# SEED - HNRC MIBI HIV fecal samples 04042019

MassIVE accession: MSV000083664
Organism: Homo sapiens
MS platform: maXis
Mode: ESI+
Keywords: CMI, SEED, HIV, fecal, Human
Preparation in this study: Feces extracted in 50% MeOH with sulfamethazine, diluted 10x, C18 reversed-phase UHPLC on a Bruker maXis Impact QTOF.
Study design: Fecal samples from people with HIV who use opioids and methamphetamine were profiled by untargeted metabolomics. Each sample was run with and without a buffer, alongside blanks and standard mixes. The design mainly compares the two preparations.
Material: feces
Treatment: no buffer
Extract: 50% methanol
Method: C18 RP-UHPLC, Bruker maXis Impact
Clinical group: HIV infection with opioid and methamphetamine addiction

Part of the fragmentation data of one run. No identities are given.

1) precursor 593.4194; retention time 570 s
593.419,100 591.580,6 590.555,13 590.480,8 481.298,5 348.266,4 334.239,5 326.306,6 310.313,8 282.283,4

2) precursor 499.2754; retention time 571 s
499.276,100 497.289,4 232.136,5

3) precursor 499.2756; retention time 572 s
499.278,100 497.277,5 232.140,4 184.888,5

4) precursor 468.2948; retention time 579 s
468.293,31 466.535,100 465.522,7 400.237,5 263.095,4 209.049,5 208.045,13 104.993,5

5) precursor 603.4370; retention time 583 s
603.437,100 601.478,10 601.423,18 600.581,8 557.501,16 325.210,21 324.206,87 268.141,10 267.135,30 131.009,7

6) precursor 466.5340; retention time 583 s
466.536,100 242.289,3 214.252,2 209.018,2

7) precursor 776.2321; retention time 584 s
429.088,22 371.102,33 359.029,23 357.070,22 356.072,32 355.072,100 341.020,25 299.065,25 281.053,29 223.065,34

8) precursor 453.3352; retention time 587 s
453.333,11 451.361,3 450.295,11 188.044,6 187.038,100 123.118,3

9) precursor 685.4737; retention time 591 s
685.473,100 683.623,8 682.622,13 657.464,7 656.468,21 655.462,64 553.392,10 443.251,8 413.241,26 313.183,10

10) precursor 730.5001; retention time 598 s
730.499,100 728.607,7 727.507,9 698.485,6 697.480,18 668.563,8 562.441,8 452.278,5 430.292,7 255.213,9

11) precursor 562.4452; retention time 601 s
562.443,100 560.525,59 559.519,73 559.128,7 543.575,6 502.533,6 334.238,6 327.330,7 310.314,25 282.281,43

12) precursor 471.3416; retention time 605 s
471.343,100 468.537,4 428.389,6 412.320,4 411.323,15 119.010,3 104.994,59
